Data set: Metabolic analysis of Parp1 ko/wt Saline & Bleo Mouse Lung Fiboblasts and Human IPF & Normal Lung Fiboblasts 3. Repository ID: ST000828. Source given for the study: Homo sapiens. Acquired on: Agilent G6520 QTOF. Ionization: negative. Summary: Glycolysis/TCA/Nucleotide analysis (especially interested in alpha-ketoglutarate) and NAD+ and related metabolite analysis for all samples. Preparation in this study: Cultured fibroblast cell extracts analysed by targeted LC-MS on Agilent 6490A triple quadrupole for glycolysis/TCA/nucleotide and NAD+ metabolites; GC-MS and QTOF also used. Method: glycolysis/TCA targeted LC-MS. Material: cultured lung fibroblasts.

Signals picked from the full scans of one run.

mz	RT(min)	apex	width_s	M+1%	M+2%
306.076	16.51	3.5e5	18	12	6
344.031	16.51	7.6e3	25	19	16
657.121	16.51	3.2e3	17	33	17
328.057	16.53	2.6e4	22	14	8
651.114	16.53	3.0e3	15	33	28
254.075	16.53	1.9e3	16	-	-
386.017	16.54	2.6e3	16	21	-
273.090	16.54	1.7e3	18	-	-
673.096	16.56	1.7e3	18	27	23
228.098	16.58	1.6e3	22	-	-
386.015	16.59	2.3e3	30	-	-
401.990	16.63	1.7e3	22	23	51
295.042	16.69	3.0e3	14	18	-
667.187	16.73	2.0e3	15	41	27
249.033	16.76	2.0e3	22	-	-
641.210	16.76	2.0e3	18	-	-
154.946	16.79	2.6e3	81	-	-
232.924	16.86	3.2e3	26	-	-
286.911	16.88	2.1e3	22	-	-
526.163	16.89	2.0e4	17	35	10
217.082	16.89	1.9e3	16	-	-
328.114	16.96	5.2e4	15	17	3
203.067	16.98	3.3e3	14	-	-
189.052	16.99	3.3e3	13	-	-
188.055	17.01	5.4e3	12	-	-
261.070	17.03	2.3e3	9	-	-
174.040	17.04	5.8e3	11	-	-
78.958	17.04	3.9e3	15	-	-
307.110	17.06	3.8e4	15	18	11
210.027	17.06	1.3e4	14	-	-
229.134	17.06	6.7e3	15	-	-
421.062	17.06	3.1e3	12	18	-
154.942	17.06	2.8e3	8	-	-
232.009	17.06	2.7e3	17	-	-
218.066	17.06	2.6e3	11	-	-
333.090	17.08	2.7e3	19	25	-
161.044	17.08	2.1e3	12	-	-
192.017	17.09	2.1e3	16	-	-
211.006	17.09	1.9e3	10	-	-
289.100	17.11	6.9e3	16	30	-
187.095	17.13	1.9e3	17	-	-
290.041	17.16	1.7e3	13	-	-
613.137	17.18	2.7e3	14	-	-
328.057	17.18	1.6e3	13	-	-
115.003	17.19	1.2e4	15	6	-
147.029	17.21	2.9e3	15	-	-
117.018	17.23	4.1e3	14	-	-
71.014	17.23	2.8e3	13	-	-
133.013	17.24	5.3e4	15	6	1
300.047	17.29	3.3e3	21	-	-
112.039	17.31	3.9e3	16	-	-
286.969	17.31	2.0e3	17	-	-
236.987	17.33	3.7e3	19	10	-
199.000	17.33	1.7e3	22	-	-
536.075	17.33	1.6e3	13	-	-
229.011	17.34	3.0e4	15	8	3
171.005	17.34	7.4e3	14	-	-
96.968	17.36	8.1e3	21	-	-
495.058	17.36	1.9e3	13	-	-
138.979	17.38	3.4e3	14	-	-
459.028	17.38	2.8e3	11	14	-
353.048	17.41	6.8e4	14	22	8
265.041	17.41	1.9e4	18	-	-
583.066	17.41	1.9e3	7	41	-
306.988	17.41	1.9e3	17	-	-
289.031	17.43	4.0e3	17	-	-
384.983	17.43	1.6e3	9	-	-
326.977	17.44	6.5e3	10	-	-
363.011	17.44	3.3e3	11	-	-
259.021	17.46	1.8e4	18	9	-
302.533	17.49	4.3e3	17	31	-
356.989	17.49	3.2e3	11	-	-
563.068	17.49	2.2e3	17	32	-
174.940	17.51	3.4e3	11	-	-
628.053	17.53	6.0e3	19	25	8
252.914	17.53	2.5e3	11	-	-
606.072	17.54	9.4e4	14	20	6
644.028	17.56	4.5e3	18	30	15
431.055	17.56	1.8e3	5	-	-
322.043	17.58	2.9e3	13	-	-
154.944	17.59	2.3e3	9	18	-
565.045	17.61	3.1e4	14	19	6
168.989	17.61	2.0e3	16	-	-
664.115	17.63	1.3e4	14	25	7
425.079	17.63	3.1e3	15	-	-
603.002	17.64	2.3e3	14	-	-
184.000	17.64	2.1e3	11	-	-
686.093	17.64	1.7e3	14	-	-
333.090	17.66	6.2e3	11	21	12
255.113	17.66	5.8e3	12	23	-
587.027	17.66	2.8e3	14	18	-
216.996	17.69	3.8e3	11	-	-
346.054	17.71	2.0e4	15	14	-
247.040	17.73	3.5e3	19	-	-
249.034	17.76	1.7e3	21	-	-
323.027	17.81	8.5e3	15	12	-
121.029	17.81	2.9e3	16	-	-
286.911	17.81	1.9e3	19	-	-
232.923	17.83	3.8e3	15	-	-
165.019	17.83	2.5e3	13	15	-
154.945	17.88	3.4e3	49	-	-
112.936	17.96	1.7e3	11	-	-
216.929	17.98	2.2e3	10	-	-
232.914	18.01	2.5e3	5	-	-
174.946	18.03	1.1e4	20	7	-
234.914	18.03	2.5e3	19	-	-
176.939	18.03	2.1e3	10	-	-
154.940	18.09	3.6e3	17	-	-
232.922	18.13	3.8e3	15	-	-
588.071	18.14	1.9e3	15	26	-
286.911	18.16	2.5e3	68	-	-
135.893	18.39	1.8e3	17	-	-
649.098	18.41	2.2e3	15	-	-
194.906	18.43	4.8e3	20	-	-
134.893	18.44	1.4e4	19	13	40
611.142	18.44	9.3e3	17	27	-
116.928	18.44	1.6e3	12	-	-
249.036	18.46	1.7e3	8	-	-
613.141	18.49	1.6e3	15	26	-
249.033	18.53	1.7e3	10	-	-
780.026	18.53	1.6e3	96	-	-
362.049	18.64	3.6e3	16	14	-
457.156	18.73	1.6e4	16	22	5
247.041	18.73	4.7e3	63	-	-
261.062	18.76	1.7e3	30	-	-
208.933	18.81	4.6e3	67	-	-
232.923	18.89	3.8e3	51	-	-
134.865	18.93	5.4e3	36	-	-
249.036	18.93	2.0e3	31	-	-
347.040	18.96	2.1e3	19	-	-
210.929	18.99	2.1e3	66	-	-
343.071	19.01	2.7e3	20	-	-
172.830	19.06	1.8e3	35	-	-
170.833	19.08	1.7e3	51	-	-
136.865	19.11	2.4e3	9	-	-
275.017	19.14	1.8e4	16	-	-
296.998	19.16	1.9e3	18	-	-
312.972	19.18	3.7e3	17	-	-
271.999	19.24	3.1e3	18	-	-
248.974	19.26	2.5e3	16	-	-
294.993	19.28	3.5e3	24	-	-
301.014	19.28	1.8e3	9	-	-
116.025	19.29	5.5e3	20	-	-
191.019	19.31	1.0e5	19	7	2
111.008	19.31	5.2e3	19	12	-
197.039	19.33	4.6e4	20	1	2
173.005	19.33	3.3e3	33	-	-
129.019	19.41	3.8e3	27	-	-
222.942	19.46	2.5e3	13	-	-
184.985	19.48	8.2e3	16	-	-
222.940	19.48	2.6e3	16	-	-
579.024	19.49	5.0e3	16	21	7
156.990	19.64	1.9e3	111	-	-
402.009	19.66	4.8e3	16	-	-
132.867	19.71	6.4e3	122	-	-
286.911	19.73	1.9e3	19	-	-
168.835	19.74	1.6e3	82	-	-
172.830	19.76	1.8e3	92	-	-
134.866	19.78	7.3e3	88	-	-
136.863	19.83	3.1e3	98	-	-
249.035	19.84	1.8e3	34	-	-
248.971	19.96	2.1e3	105	-	-
441.038	20.06	4.6e3	18	-	-
440.951	20.06	2.3e3	20	16	-
402.992	20.08	1.0e4	17	14	-
426.020	20.09	3.0e4	18	14	3
463.976	20.11	5.8e3	17	-	-
448.001	20.11	1.6e3	18	-	-
440.130	20.18	3.1e3	20	-	-
132.936	20.31	1.7e3	172	-	-
170.832	20.38	2.0e3	88	-	-
156.989	20.46	1.8e3	76	-	-
321.064	20.51	3.2e3	17	-	-
368.998	20.51	2.6e3	17	-	-
358.016	20.53	3.7e3	16	-	-
240.050	20.53	2.7e3	16	22	-
320.061	20.56	1.9e4	17	-	-
302.051	20.56	1.1e4	16	17	5
376.943	20.58	1.0e4	18	-	-
338.988	20.63	3.3e4	18	9	4
210.927	20.63	2.6e3	76	-	-
360.969	20.64	3.1e3	19	-	-
479.970	20.84	1.7e3	17	-	-
442.015	20.89	8.9e3	16	17	5
249.036	20.89	1.9e3	58	-	-
247.040	21.21	4.8e3	137	-	-
249.036	21.29	2.2e3	44	-	-
402.010	21.36	2.0e3	18	-	-
481.975	21.41	9.3e3	17	-	-
519.930	21.41	3.1e3	18	-	-
288.908	21.46	1.7e3	89	-	-
132.936	21.54	1.7e3	8	-	-
504.941	21.66	2.3e3	21	-	-
558.871	21.66	2.1e3	17	-	-
483.962	21.68	3.2e3	18	-	-
402.993	21.73	5.8e3	19	17	-
482.959	21.74	2.7e4	18	-	-
520.915	21.74	7.3e3	20	15	13
306.075	21.86	2.8e3	26	-	-
543.942	21.88	2.0e4	19	13	12
